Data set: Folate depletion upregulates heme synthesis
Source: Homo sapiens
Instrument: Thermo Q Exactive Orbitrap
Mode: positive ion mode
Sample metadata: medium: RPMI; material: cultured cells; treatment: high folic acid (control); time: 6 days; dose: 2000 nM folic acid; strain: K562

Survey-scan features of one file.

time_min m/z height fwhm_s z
2.19 283.175 8.5e6 9 -
2.19 312.071 7.6e6 11 1
2.19 332.098 7.5e6 13 -
2.19 130.050 6.5e6 11 -
2.19 206.066 3.9e6 9 -
2.19 186.040 3.4e6 13 -
2.19 329.087 3.0e6 11 -
2.19 232.045 2.5e6 6 -
2.19 200.092 2.5e6 11 -
2.19 377.156 2.4e6 11 -
2.19 160.061 2.2e6 9 -
2.19 286.092 1.8e6 17 -
2.22 183.077 3.6e7 9 1
2.22 259.045 8.1e6 9 -
2.22 187.072 6.0e6 11 -
2.22 155.045 5.4e6 11 -
2.22 227.019 4.8e6 9 -
2.22 336.129 4.7e6 11 -
2.22 199.108 4.6e6 24 -
2.22 304.103 4.2e6 11 -
2.22 242.102 2.7e6 11 -
2.22 204.087 2.1e6 17 -
2.22 298.092 2.0e6 24 -
2.22 148.097 2.0e6 9 -
2.22 395.166 1.8e6 11 -
2.22 318.082 1.8e6 11 -
2.22 257.077 1.8e6 17 -
2.26 222.097 3.2e7 9 1
2.26 358.077 3.2e7 11 1
2.26 260.076 1.6e7 13 1
2.26 239.149 7.3e6 9 -
2.26 201.040 6.6e6 9 -
2.26 212.056 4.9e6 30 -
2.26 274.092 4.2e6 17 -
2.26 342.118 4.2e6 11 -
2.26 221.066 4.0e6 13 -
2.26 155.082 2.6e6 17 -
2.26 264.108 2.2e6 11 -
2.26 528.181 2.1e6 9 -
2.26 236.077 2.0e6 19 -
2.26 273.108 1.8e6 15 -
2.30 203.055 5.8e7 11 1
2.30 185.092 2.5e7 13 1
2.30 244.082 1.6e7 13 1
2.30 143.034 1.4e7 15 1
2.30 238.092 1.4e7 11 1
2.30 185.056 9.8e6 11 1
2.30 175.060 5.3e6 9 -
2.30 213.087 5.3e6 15 1
2.30 220.082 4.0e6 26 -
2.30 169.061 3.9e6 15 -
2.30 266.123 3.7e6 11 -
2.30 216.087 2.0e6 32 -
2.30 390.103 1.7e6 15 -
2.33 350.108 1.9e7 15 1
2.33 305.050 1.7e7 13 1
2.33 287.040 5.8e6 15 1
2.37 171.029 3.7e7 15 1
2.37 195.123 6.4e6 15 1
2.37 215.066 5.7e6 15 1
2.37 248.113 5.7e6 15 1
2.37 214.071 5.7e6 24 1
2.37 111.008 4.4e6 15 -
2.37 418.135 2.8e6 11 1
2.37 283.092 2.7e6 21 -
2.37 331.114 2.5e6 17 1
2.37 83.013 2.0e6 13 -
2.37 327.032 2.0e6 13 -
2.40 242.066 1.4e7 24 1
2.40 184.061 1.9e6 64 -
2.44 141.066 2.8e7 13 1
2.44 109.040 1.3e7 11 1
2.44 139.087 6.2e6 13 1
2.44 157.097 2.8e6 13 -
2.47 199.072 5.5e7 13 1
2.47 272.077 1.7e7 15 1
2.47 226.071 7.1e6 21 1
2.47 181.061 3.5e6 13 -
2.47 167.082 2.4e6 13 -
2.47 204.051 2.2e6 15 -
2.47 208.061 1.7e6 17 -
2.51 127.087 1.1e7 13 1
2.51 198.076 4.6e6 17 -
2.51 332.331 3.0e6 51 1
2.51 320.098 2.0e6 21 -
2.55 104.071 1.1e7 11 1
2.55 246.097 8.1e6 15 1
2.55 161.045 6.7e6 6 -
2.55 144.066 2.2e6 13 -
2.58 128.054 8.3e6 9 -
2.58 277.055 5.2e6 15 1
2.58 376.124 4.4e6 15 1
2.58 252.108 3.9e6 24 1
2.58 112.039 3.6e6 11 -
2.58 331.066 2.9e6 13 1
2.58 322.113 2.6e6 19 -
2.58 348.093 2.3e6 19 -
2.62 125.071 1.2e7 13 1
2.62 229.118 1.2e7 17 1
2.62 171.077 7.6e6 6 -
2.62 228.087 6.0e6 21 1
2.62 215.103 5.8e6 19 1
2.62 259.045 4.5e6 17 1
2.62 248.077 2.9e6 19 -
2.62 227.019 2.7e6 17 1
2.62 114.055 2.4e6 13 -
2.62 107.061 2.3e6 11 -
2.62 249.061 2.1e6 13 -
2.65 127.050 1.7e8 13 -
2.65 95.024 3.5e7 13 1
2.65 113.035 7.8e6 11 -
2.69 224.077 2.0e7 19 1
2.69 207.050 1.8e7 19 1
2.69 189.040 1.6e7 19 1
2.69 161.045 1.4e7 15 1
2.69 151.097 3.2e6 13 -
2.72 229.034 7.0e7 15 1
2.72 247.045 3.9e7 15 1
2.72 171.077 2.2e7 11 1
2.72 194.082 1.3e7 21 1
2.72 292.103 1.2e7 17 1
2.72 269.027 6.9e6 15 1
2.72 197.008 5.9e6 15 1
2.72 101.023 5.1e6 19 -
2.72 264.071 3.6e6 15 1
2.72 153.018 2.7e6 15 -
2.72 141.018 2.3e6 15 -
2.72 234.061 2.2e6 17 -
2.72 169.013 1.9e6 15 -
2.72 197.092 1.9e6 39 -
2.72 345.093 1.9e6 19 -
2.72 215.019 1.8e6 17 -
2.76 184.024 1.3e7 13 1
2.76 155.118 4.7e6 13 1
2.76 298.097 4.1e6 15 1
2.76 216.050 2.9e6 17 1
2.76 266.087 2.9e6 26 -
2.76 325.103 1.9e6 19 -
2.79 224.056 1.1e7 17 1
2.79 256.082 7.2e6 17 1
2.79 229.082 5.0e6 19 1
2.79 238.071 2.0e6 17 -
2.79 171.113 1.8e6 41 -
2.83 169.097 2.0e7 13 1
2.83 227.055 9.9e6 17 1
2.83 209.045 2.8e6 17 1
2.83 225.087 2.5e6 15 1
2.83 228.051 2.5e6 17 -
2.83 111.055 2.4e6 13 -
2.83 225.064 2.2e6 19 -
2.83 222.061 2.0e6 15 -
2.87 157.061 1.5e7 6 1
2.87 244.082 5.4e6 19 1
2.87 215.067 2.2e6 19 -
2.87 304.139 1.8e6 17 1
2.90 155.082 7.0e7 9 -
2.90 125.035 2.9e6 17 -
2.94 83.061 2.5e7 13 1
2.94 137.071 9.7e6 17 1
2.94 159.029 9.2e6 6 -
2.94 187.054 5.5e6 15 -
2.94 142.061 1.8e6 11 -
2.97 156.085 5.5e6 15 1
2.97 169.061 3.9e6 19 1
2.97 134.081 3.1e6 15 -
2.97 275.040 2.9e6 21 1
3.01 159.029 1.7e7 9 1
3.01 139.050 6.1e6 13 -
3.05 123.056 3.7e7 11 1
3.05 90.055 1.0e7 15 1
3.05 245.113 8.4e6 15 1
3.05 148.097 4.2e6 13 1
3.05 196.061 1.9e6 15 -
3.08 291.119 1.1e7 26 1
3.08 141.103 8.8e6 11 1
3.08 355.064 7.2e6 15 1
3.08 246.170 5.3e6 15 1
3.12 176.056 7.3e6 15 1
3.12 134.045 5.4e6 11 -
3.12 130.050 3.5e6 15 -
3.12 188.092 2.8e6 17 1
3.15 120.066 1.5e7 15 1
3.15 286.092 6.8e6 17 1
3.15 103.047 3.4e6 11 -
3.15 292.106 3.1e6 17 1
3.15 216.087 1.8e6 28 -
3.15 222.098 1.8e6 34 -
3.19 192.087 2.8e7 13 1
3.19 141.066 2.5e7 11 1
3.19 102.055 3.5e6 15 -
3.22 143.082 2.2e6 15 -
3.22 198.076 2.0e6 13 -
3.26 201.087 3.7e6 17 1
3.30 187.072 1.7e7 13 1
3.30 234.097 6.6e6 24 1
3.30 185.056 5.1e6 19 1
3.30 173.056 1.8e6 13 -
3.37 171.029 2.0e6 15 -
3.37 272.060 1.9e6 19 -
3.37 458.131 1.8e6 13 -
3.40 354.157 3.7e7 17 1
3.40 353.160 9.1e6 17 -
3.40 315.071 3.3e6 17 1
3.40 137.071 3.2e6 15 -
3.40 139.087 2.2e6 15 -
3.40 185.082 1.7e6 13 -
3.42 308.103 2.7e6 12 -
3.44 326.125 5.3e7 13 1
3.44 325.129 1.3e7 13 -
3.44 309.099 1.1e7 13 1
3.44 203.067 7.7e6 17 1
3.44 248.124 5.3e6 15 1
3.44 151.060 5.0e6 13 -
3.44 133.050 4.3e6 15 -
3.44 291.088 4.0e6 13 1
3.44 232.082 2.7e6 17 1
3.44 225.040 2.6e6 19 -
3.44 243.050 2.3e6 19 -
3.44 121.076 2.3e6 24 -
3.44 277.073 2.2e6 13 -
3.44 331.081 2.1e6 13 -
3.48 185.092 4.0e8 17 1
3.48 343.131 5.1e7 15 1
3.48 208.082 1.4e7 13 1
3.48 342.135 1.3e7 15 -
3.48 207.074 1.2e7 15 1
3.48 365.113 3.5e6 13 1
3.48 186.090 2.6e6 17 -
3.48 193.078 1.8e6 17 -
3.51 167.082 3.1e7 17 1
3.51 170.081 1.4e7 6 -
3.51 149.071 1.0e7 13 -
3.51 169.061 7.1e6 17 1
3.51 120.068 1.8e6 15 -
3.55 188.056 1.8e7 15 1
3.58 271.110 8.0e6 13 1
3.58 114.068 4.5e6 9 -
3.58 152.071 4.0e6 15 1
3.58 113.067 3.8e6 13 -
3.58 171.085 2.2e6 15 -
3.58 270.113 1.8e6 11 -
3.62 113.071 6.5e8 15 1
3.62 114.074 3.9e7 15 1
3.62 95.061 2.4e7 13 1
3.62 127.087 1.5e7 15 1
3.65 113.075 4.7e6 15 1
3.65 271.075 3.1e6 24 -
3.65 113.074 2.6e6 15 1
3.65 113.065 2.0e6 9 -
3.69 114.068 4.9e6 9 -
3.73 143.082 5.4e6 6 -
3.73 212.056 2.0e6 19 -
3.80 217.064 3.5e6 24 -
3.80 186.076 2.1e6 19 1
3.80 125.071 2.0e6 15 -
3.83 171.077 1.6e7 19 1
3.83 217.082 1.0e7 17 1
3.83 150.076 5.0e6 24 -
3.83 127.050 2.8e6 15 -
3.83 243.098 2.5e6 17 -
3.87 290.051 3.5e6 19 1
3.91 335.107 1.2e7 26 1
3.94 248.077 3.9e6 15 1
3.94 153.066 2.7e6 22 1
4.01 157.097 1.7e7 9 -
4.05 180.087 2.0e7 35 1
4.05 215.103 1.4e7 41 1
4.09 161.056 4.7e6 6 -
4.12 112.051 2.1e6 13 -
4.12 158.101 1.8e6 19 -
4.16 226.119 2.0e6 19 1
4.16 99.055 1.9e6 13 -
4.19 161.056 1.4e7 13 1
4.23 203.053 4.0e6 13 1
4.23 260.077 1.8e6 50 1
4.34 143.082 7.2e7 15 1
4.34 125.071 4.1e6 17 1
4.41 239.064 3.2e6 11 -
4.45 217.082 3.9e7 19 1
4.45 199.072 1.8e7 19 1
4.45 242.100 6.6e6 15 1
4.45 167.045 3.4e6 17 1
4.45 134.027 2.9e6 11 -
4.45 137.035 2.7e6 19 -
4.45 120.066 2.5e6 15 1
4.48 220.118 1.5e8 13 1
4.48 208.082 6.9e6 15 1
4.48 202.108 4.8e6 13 1
4.48 173.092 3.8e6 19 1
4.48 204.051 2.5e6 11 -
4.48 184.097 1.8e6 13 -
4.52 245.096 3.3e7 15 1
4.52 227.085 4.6e6 15 1
4.52 267.077 2.0e6 17 1
4.55 186.076 3.3e6 15 1
4.55 171.040 2.6e6 17 -
4.59 117.085 1.9e7 15 1
4.59 302.087 2.3e6 19 1
4.59 359.059 1.8e6 19 1
4.63 188.056 7.3e7 17 1
4.63 171.029 2.6e7 15 1
4.63 143.034 7.6e6 15 1
4.63 241.155 2.8e6 22 1
4.63 111.008 2.6e6 15 1
4.66 212.056 2.0e6 19 1
4.70 129.066 8.9e6 15 1
4.70 126.019 5.4e6 17 1
4.70 386.072 4.1e6 26 1
4.70 158.045 3.1e6 17 1
4.73 155.045 5.9e6 17 1
4.73 315.082 1.8e6 22 1
4.77 216.051 7.2e6 17 1
4.81 166.087 9.5e7 15 1
4.81 201.087 3.8e7 35 1
4.81 192.087 7.5e6 28 -
4.81 126.101 1.8e6 15 -
4.84 120.081 9.0e7 15 1
4.84 176.114 9.1e6 17 -
4.84 129.105 7.0e6 15 -
4.84 223.069 3.5e6 17 1
4.84 103.054 3.1e6 15 1
4.84 172.107 2.1e6 15 -
4.84 165.066 1.8e6 22 -
4.91 141.030 3.1e6 17 1
4.91 256.082 1.9e6 19 1
4.95 242.066 1.3e7 32 1
4.95 150.076 8.2e6 24 1
4.95 246.061 5.0e6 20 1
4.95 343.114 2.1e6 17 1
5.06 204.087 1.9e6 20 1
5.09 183.077 5.8e6 17 1
5.20 317.098 2.9e6 32 -
5.27 86.097 6.4e6 6 -
5.31 173.092 6.6e7 15 1
5.31 247.093 6.2e6 17 1
5.31 104.071 2.9e6 13 1
5.31 155.082 2.5e6 17 1
5.35 173.056 2.6e6 19 -
5.38 111.055 3.6e7 15 1
5.38 129.066 1.9e7 15 1
5.38 133.105 8.4e6 13 -
5.40 308.098 2.7e6 21 1
5.45 132.102 1.3e8 15 -
5.45 86.097 4.5e7 13 1
5.45 139.119 4.2e6 17 -
5.53 159.077 3.3e6 17 1
5.53 171.077 2.8e6 76 1
5.56 148.061 2.4e6 37 -
5.56 158.045 2.1e6 17 1
5.63 184.024 8.8e6 28 -
5.63 204.123 3.3e6 15 1
5.71 186.076 2.5e6 19 1
5.74 277.103 2.2e6 32 1
5.78 162.076 7.6e6 22 1
5.78 259.093 4.5e6 35 1
5.81 173.056 5.8e6 9 -
5.85 132.102 1.1e8 17 1
5.85 86.097 4.6e7 9 1
5.89 195.038 4.1e6 15 1
5.89 304.150 3.6e6 13 1
5.89 139.119 3.6e6 17 -
5.92 118.086 6.1e7 15 1
6.18 188.071 1.7e7 20 1
6.18 205.097 1.1e7 20 1
6.18 231.098 7.8e6 54 1
6.18 218.114 2.4e6 17 1
6.18 185.056 2.1e6 26 1
6.21 150.059 2.8e7 20 1
6.21 133.032 8.0e6 20 1
6.21 253.080 2.3e6 22 1
6.21 104.053 2.3e6 17 1
6.25 203.103 2.9e7 15 1
6.36 124.087 2.7e6 26 1
6.47 159.077 5.9e6 13 1
6.50 141.066 6.7e6 17 1
6.58 130.050 9.5e6 9 1
6.58 242.114 2.9e6 9 -
6.58 109.040 2.6e6 9 -
6.58 189.087 2.4e6 11 -
6.58 156.029 2.0e6 11 -
6.61 329.050 9.6e7 9 1
6.61 374.108 4.7e7 9 1
6.61 271.092 3.9e7 11 1
6.61 346.077 2.1e7 9 1
6.61 351.032 1.4e7 11 1
6.61 448.109 6.2e6 9 1
6.61 333.093 5.0e6 9 1
6.61 171.040 4.7e6 9 1
6.61 127.050 2.9e6 9 -
6.61 336.093 2.6e6 9 1
6.61 367.006 2.2e6 9 1
6.61 148.061 2.0e6 11 -
6.61 432.114 1.8e6 9 -
6.65 102.055 4.2e6 39 1
6.65 120.066 3.6e6 37 1
6.68 189.040 2.4e7 13 1
6.68 129.018 1.2e7 13 1
6.68 205.119 3.8e6 13 1
6.68 204.051 3.2e6 13 1
6.68 211.022 3.0e6 13 1
